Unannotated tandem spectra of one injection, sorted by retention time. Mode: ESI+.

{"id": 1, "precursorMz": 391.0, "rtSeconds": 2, "masses": [112.7, 148.9, 149.5, 166.8, 260.4, 278.7], "heights": [6, 100, 11, 29, 10, 86]}

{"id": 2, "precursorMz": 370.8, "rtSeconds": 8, "masses": [110.8, 128.9, 146.8, 240.5, 259.0, 267.3, 284.8, 354.9], "heights": [3, 5, 11, 4, 4, 4, 16, 100]}

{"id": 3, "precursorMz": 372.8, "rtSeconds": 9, "masses": [241.3, 286.7, 354.6, 355.8, 356.8], "heights": [5, 8, 12, 100, 39]}

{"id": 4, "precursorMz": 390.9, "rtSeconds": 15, "masses": [149.0, 166.9, 260.6, 277.5, 278.7, 297.7, 373.1], "heights": [100, 27, 37, 11, 32, 18, 3]}

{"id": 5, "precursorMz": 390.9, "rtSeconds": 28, "masses": [149.0, 166.1, 166.8, 259.8, 260.7, 278.7, 372.5], "heights": [100, 13, 48, 11, 53, 57, 5]}

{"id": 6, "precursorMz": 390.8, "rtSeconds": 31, "masses": [148.9, 166.6, 259.9, 260.6, 278.7], "heights": [88, 48, 27, 16, 100]}

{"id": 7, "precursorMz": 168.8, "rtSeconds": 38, "masses": [98.8, 109.0, 110.0, 122.9, 133.1, 150.7], "heights": [18, 8, 100, 5, 18, 48]}

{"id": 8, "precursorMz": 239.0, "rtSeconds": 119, "masses": [116.7, 156.1, 162.9, 165.0, 174.9, 202.9, 220.7, 239.4], "heights": [10, 10, 100, 15, 26, 5, 24, 10]}

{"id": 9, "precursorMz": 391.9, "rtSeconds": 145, "masses": [112.6, 149.0, 150.0, 166.7, 180.9, 259.9, 260.6, 278.7, 279.8], "heights": [2, 100, 3, 54, 3, 3, 7, 56, 4]}

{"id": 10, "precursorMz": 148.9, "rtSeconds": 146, "masses": [84.7, 91.0, 101.9, 102.7, 106.0, 116.0, 116.7, 120.4, 129.3, 130.8, 132.0, 133.1, 134.5], "heights": [6, 10, 32, 4, 5, 10, 100, 4, 6, 25, 5, 4, 47]}

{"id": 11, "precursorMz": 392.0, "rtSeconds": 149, "masses": [112.5, 124.2, 149.0, 149.9, 166.7, 167.9, 259.9, 260.6, 278.7, 279.8], "heights": [3, 2, 100, 7, 43, 5, 3, 13, 71, 8]}

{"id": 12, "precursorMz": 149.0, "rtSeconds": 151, "masses": [73.1, 92.8, 103.9, 110.9, 116.6, 122.0, 129.7, 130.8, 134.5], "heights": [3, 2, 3, 3, 100, 3, 9, 6, 47]}

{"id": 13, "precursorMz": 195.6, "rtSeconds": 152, "masses": [98.9, 112.7, 130.7, 131.8, 150.4, 162.7, 163.6, 165.9, 167.8, 176.6, 180.0, 180.7, 181.6, 195.7], "heights": [5, 4, 3, 9, 5, 41, 100, 4, 3, 12, 9, 22, 31, 3]}

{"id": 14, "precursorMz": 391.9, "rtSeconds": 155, "masses": [149.0, 150.1, 166.0, 166.8, 167.7, 260.2, 261.1, 278.7, 279.7, 304.3], "heights": [100, 6, 2, 51, 2, 8, 3, 68, 9, 3]}

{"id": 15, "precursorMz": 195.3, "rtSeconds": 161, "masses": [88.5, 107.1, 132.4, 133.1, 150.9, 152.3, 162.6, 166.0, 176.8, 178.4, 180.4, 185.7, 195.2], "heights": [4, 6, 6, 6, 3, 3, 100, 36, 6, 19, 61, 7, 4]}

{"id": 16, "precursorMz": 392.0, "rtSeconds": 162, "masses": [112.5, 149.0, 150.0, 166.0, 166.8, 167.7, 260.6, 261.4, 278.7, 279.7], "heights": [2, 100, 14, 3, 35, 5, 16, 2, 58, 4]}

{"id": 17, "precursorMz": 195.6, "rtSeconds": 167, "masses": [72.8, 104.6, 123.0, 131.6, 135.0, 148.8, 158.6, 161.4, 162.8, 163.7, 166.8, 176.7, 177.9, 178.8, 179.5, 180.4, 181.5, 182.7, 191.8], "heights": [9, 9, 3, 3, 4, 5, 3, 11, 89, 100, 8, 9, 15, 11, 7, 19, 81, 7, 3]}

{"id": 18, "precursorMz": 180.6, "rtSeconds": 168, "masses": [56.8, 103.0, 105.0, 107.0, 120.6, 125.0, 134.5, 147.7, 148.7, 149.3, 150.9, 162.8, 166.0, 166.7, 180.8], "heights": [12, 12, 51, 4, 12, 26, 8, 19, 13, 11, 15, 100, 9, 9, 17]}

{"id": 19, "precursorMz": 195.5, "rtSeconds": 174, "masses": [56.6, 107.1, 122.8, 124.8, 132.8, 135.1, 162.7, 163.7, 176.8, 177.8, 179.1, 179.8, 180.7, 181.5, 188.7, 192.6], "heights": [5, 3, 6, 5, 5, 5, 100, 90, 8, 9, 6, 20, 31, 31, 14, 8]}

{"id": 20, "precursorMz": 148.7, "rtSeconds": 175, "masses": [116.6, 129.7, 130.9, 134.4, 145.9], "heights": [100, 12, 15, 48, 3]}

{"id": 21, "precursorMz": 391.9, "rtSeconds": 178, "masses": [149.0, 162.9, 166.8, 167.8, 258.9, 260.4, 278.7, 279.8], "heights": [100, 2, 34, 3, 2, 17, 63, 6]}

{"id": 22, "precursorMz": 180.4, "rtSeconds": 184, "masses": [81.2, 105.0, 119.5, 122.1, 123.1, 148.1, 151.6, 162.8, 165.0, 165.7, 180.2], "heights": [11, 4, 5, 4, 4, 6, 13, 100, 15, 9, 30]}

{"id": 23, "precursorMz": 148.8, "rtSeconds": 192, "masses": [102.7, 112.8, 116.5, 120.9, 130.2, 130.8, 134.4, 148.8], "heights": [5, 7, 100, 4, 56, 6, 69, 13]}

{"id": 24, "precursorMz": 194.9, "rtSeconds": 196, "masses": [106.7, 136.9, 148.9, 161.4, 162.7, 179.5, 180.5, 182.7, 192.1, 194.7], "heights": [9, 13, 7, 18, 100, 88, 18, 3, 8, 10]}

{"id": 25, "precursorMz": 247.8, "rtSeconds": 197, "masses": [163.8, 167.2, 201.5, 209.6, 215.6, 220.0, 228.9, 232.5, 234.4, 245.7, 247.6], "heights": [28, 20, 36, 29, 100, 58, 5, 39, 38, 47, 29]}

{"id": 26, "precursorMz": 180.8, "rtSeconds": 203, "masses": [105.0, 122.8, 134.2, 135.1, 136.5, 148.0, 148.8, 150.6, 162.9, 165.7, 179.1], "heights": [30, 42, 6, 5, 26, 8, 29, 13, 100, 43, 29]}

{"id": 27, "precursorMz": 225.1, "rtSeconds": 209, "masses": [112.9, 154.9, 162.7, 178.8, 192.8, 206.9, 207.9, 225.0], "heights": [7, 11, 6, 17, 16, 100, 17, 19]}

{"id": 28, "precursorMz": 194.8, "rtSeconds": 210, "masses": [88.7, 97.0, 106.6, 130.7, 131.8, 138.1, 153.0, 161.0, 161.7, 162.9, 165.8, 166.7, 176.9, 178.7, 179.6, 180.8, 182.7, 183.7, 187.0, 194.4], "heights": [10, 3, 9, 5, 23, 19, 5, 11, 100, 37, 5, 3, 41, 21, 73, 21, 4, 12, 5, 29]}

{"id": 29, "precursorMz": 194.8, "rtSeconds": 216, "masses": [79.0, 107.1, 131.7, 132.7, 134.9, 158.7, 159.8, 161.7, 162.8, 166.9, 176.5, 179.5, 180.6, 186.6, 188.7], "heights": [3, 4, 6, 4, 5, 7, 12, 100, 27, 3, 11, 93, 22, 8, 6]}

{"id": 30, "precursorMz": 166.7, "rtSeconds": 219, "masses": [104.9, 116.8, 120.1, 122.6, 124.9, 132.7, 133.7, 134.7, 148.7, 151.6, 152.6, 154.4], "heights": [38, 4, 46, 19, 26, 7, 11, 51, 54, 25, 100, 52]}

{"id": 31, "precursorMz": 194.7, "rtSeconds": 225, "masses": [70.6, 120.8, 138.1, 138.7, 148.6, 158.9, 161.7, 162.6, 176.6, 179.6, 180.8, 192.4], "heights": [5, 11, 3, 3, 3, 3, 100, 19, 8, 90, 3, 12]}

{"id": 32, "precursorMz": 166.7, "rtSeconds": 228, "masses": [92.8, 96.8, 105.0, 119.7, 124.9, 132.9, 134.8, 138.5, 148.9, 151.5, 152.5, 153.5], "heights": [19, 5, 100, 48, 5, 12, 39, 29, 37, 47, 41, 16]}

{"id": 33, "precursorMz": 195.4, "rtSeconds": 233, "masses": [72.8, 88.7, 121.2, 149.8, 150.8, 161.0, 162.7, 163.8, 166.9, 168.8, 179.7, 180.7, 195.2], "heights": [4, 7, 3, 3, 20, 5, 100, 18, 8, 10, 16, 32, 25]}

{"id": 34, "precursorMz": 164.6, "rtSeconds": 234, "masses": [72.6, 105.1, 106.6, 118.1, 118.9, 119.6, 128.9, 131.7, 132.8, 133.6, 134.2, 134.9, 136.6, 137.9, 138.6, 146.8, 149.7, 150.6, 164.3], "heights": [10, 11, 5, 16, 11, 7, 4, 44, 97, 82, 7, 12, 6, 5, 4, 7, 100, 69, 4]}

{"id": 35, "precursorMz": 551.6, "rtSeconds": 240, "masses": [463.3, 469.0, 471.3, 476.2, 478.4, 490.7, 523.6, 528.7, 532.7], "heights": [19, 25, 43, 11, 100, 17, 21, 14, 23]}

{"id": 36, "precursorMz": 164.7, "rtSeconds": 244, "masses": [104.9, 106.0, 117.8, 121.8, 123.1, 126.9, 130.7, 131.7, 132.8, 133.7, 136.0, 136.7, 146.5, 148.5, 149.7, 150.6, 164.3], "heights": [19, 4, 9, 6, 12, 2, 4, 23, 75, 49, 6, 5, 11, 4, 100, 50, 31]}

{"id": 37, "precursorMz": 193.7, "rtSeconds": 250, "masses": [104.8, 117.2, 133.0, 136.8, 149.7, 160.9, 161.7, 175.1, 178.2, 179.5, 193.6], "heights": [13, 7, 5, 18, 8, 16, 43, 15, 9, 100, 9]}

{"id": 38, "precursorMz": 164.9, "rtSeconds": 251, "masses": [89.1, 89.7, 102.1, 104.7, 107.1, 117.7, 131.6, 132.7, 133.8, 145.3, 146.9, 148.6, 149.7, 150.6], "heights": [12, 3, 9, 20, 5, 7, 36, 100, 27, 4, 21, 5, 86, 77]}

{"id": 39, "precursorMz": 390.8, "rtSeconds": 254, "masses": [112.7, 149.1, 165.8, 166.7, 260.2, 278.6, 371.6, 390.6], "heights": [8, 100, 2, 45, 3, 43, 5, 8]}

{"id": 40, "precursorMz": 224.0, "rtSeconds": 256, "masses": [119.7, 138.8, 147.9, 161.9, 164.4, 166.0, 175.8, 176.9, 178.0, 189.2, 190.7, 191.8, 195.8, 205.8, 206.9, 208.6, 210.4], "heights": [17, 4, 13, 3, 3, 28, 8, 22, 13, 18, 16, 25, 4, 10, 100, 3, 15]}

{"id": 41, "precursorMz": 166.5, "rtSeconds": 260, "masses": [74.7, 97.7, 104.6, 110.9, 120.0, 120.8, 122.7, 124.1, 131.1, 133.4, 134.8, 136.8, 138.8, 147.9, 149.3, 151.5, 152.5, 166.3], "heights": [24, 11, 19, 14, 20, 10, 4, 23, 4, 5, 57, 39, 9, 23, 8, 18, 100, 25]}

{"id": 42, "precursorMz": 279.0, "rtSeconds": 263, "masses": [149.0, 166.8, 201.0, 204.4, 205.0, 216.5, 236.0, 261.9, 264.4], "heights": [83, 20, 15, 100, 27, 16, 12, 14, 36]}

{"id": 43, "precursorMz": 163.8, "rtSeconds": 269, "masses": [88.7, 92.1, 103.7, 104.8, 106.3, 116.8, 117.9, 118.8, 120.0, 130.7, 131.6, 132.7, 133.6, 135.3, 145.0, 148.4, 149.5, 151.0, 152.5], "heights": [4, 3, 4, 19, 4, 21, 11, 16, 20, 20, 13, 3, 26, 7, 16, 9, 100, 4, 16]}

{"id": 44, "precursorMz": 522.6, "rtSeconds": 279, "masses": [221.8, 223.0, 266.1, 283.6, 287.7, 297.7, 333.8, 349.7, 351.0, 351.7, 395.5, 409.5, 410.5, 414.1, 503.9, 512.2, 516.1, 521.0], "heights": [29, 5, 3, 5, 4, 19, 20, 13, 44, 28, 100, 71, 6, 21, 14, 11, 7, 16]}

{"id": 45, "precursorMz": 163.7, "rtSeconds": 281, "masses": [54.9, 88.9, 100.8, 104.8, 106.8, 107.8, 117.2, 119.8, 124.3, 130.8, 131.8, 133.6, 135.0, 144.8, 145.9, 148.4, 149.8], "heights": [9, 5, 10, 43, 34, 8, 32, 29, 4, 16, 37, 69, 44, 16, 6, 23, 100]}

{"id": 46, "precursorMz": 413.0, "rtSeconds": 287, "masses": [188.1, 300.9, 302.0, 319.5, 324.5, 367.7, 380.8, 395.9, 401.1, 413.1], "heights": [6, 32, 4, 20, 5, 19, 14, 4, 6, 100]}

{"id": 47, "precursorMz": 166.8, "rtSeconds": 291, "masses": [74.2, 80.8, 104.9, 120.0, 122.7, 133.7, 134.7, 138.4, 148.6, 151.2, 152.6, 156.9, 166.7], "heights": [23, 28, 38, 100, 5, 35, 67, 4, 85, 10, 73, 7, 16]}

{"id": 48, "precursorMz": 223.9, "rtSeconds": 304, "masses": [137.8, 147.7, 164.7, 171.9, 176.8, 177.6, 181.8, 190.9, 197.6, 204.8, 206.9, 209.5, 220.9], "heights": [14, 16, 22, 4, 35, 33, 4, 6, 7, 69, 100, 14, 3]}

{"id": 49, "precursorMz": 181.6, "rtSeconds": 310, "masses": [70.8, 104.7, 106.9, 117.7, 120.6, 122.9, 124.2, 148.6, 149.4, 162.8, 163.8, 164.6, 166.4, 167.4, 174.6, 181.5], "heights": [6, 13, 21, 19, 4, 16, 14, 45, 16, 27, 57, 11, 13, 100, 3, 23]}

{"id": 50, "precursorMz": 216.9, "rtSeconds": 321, "masses": [109.8, 110.8, 140.7, 143.3, 147.1, 159.0, 170.7, 172.7, 180.9, 184.3, 185.0, 187.3, 188.3, 189.4, 198.8, 199.7, 201.9, 202.7, 203.7, 205.4, 217.0], "heights": [42, 31, 58, 5, 10, 50, 4, 7, 61, 15, 44, 15, 20, 29, 100, 19, 31, 8, 17, 24, 6]}

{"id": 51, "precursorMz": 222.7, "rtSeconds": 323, "masses": [86.8, 108.7, 141.0, 161.7, 162.9, 176.7, 177.9, 190.5, 193.7, 200.4, 203.8, 205.0, 207.6, 208.6], "heights": [13, 5, 38, 40, 16, 100, 20, 11, 20, 16, 87, 20, 23, 43]}

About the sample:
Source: Pseudomonas aeruginosa
MS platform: LCQ Advantage
Study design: Pseudomonas aeruginosa PA14 was grown with or without the bile acid taurolithocholic acid (TLCA) to see how it alters specialized metabolism. Extracts were separated into fractions A-G and analysed by tandem MS, with media-only and media plus TLCA controls.
Strain: PA14
Treatment: untreated
Project: Biofilm inhibitor taurolithocholic acid alters colony morphology, specialized metabolism, and virulence of Pseudomonas aeruginosa
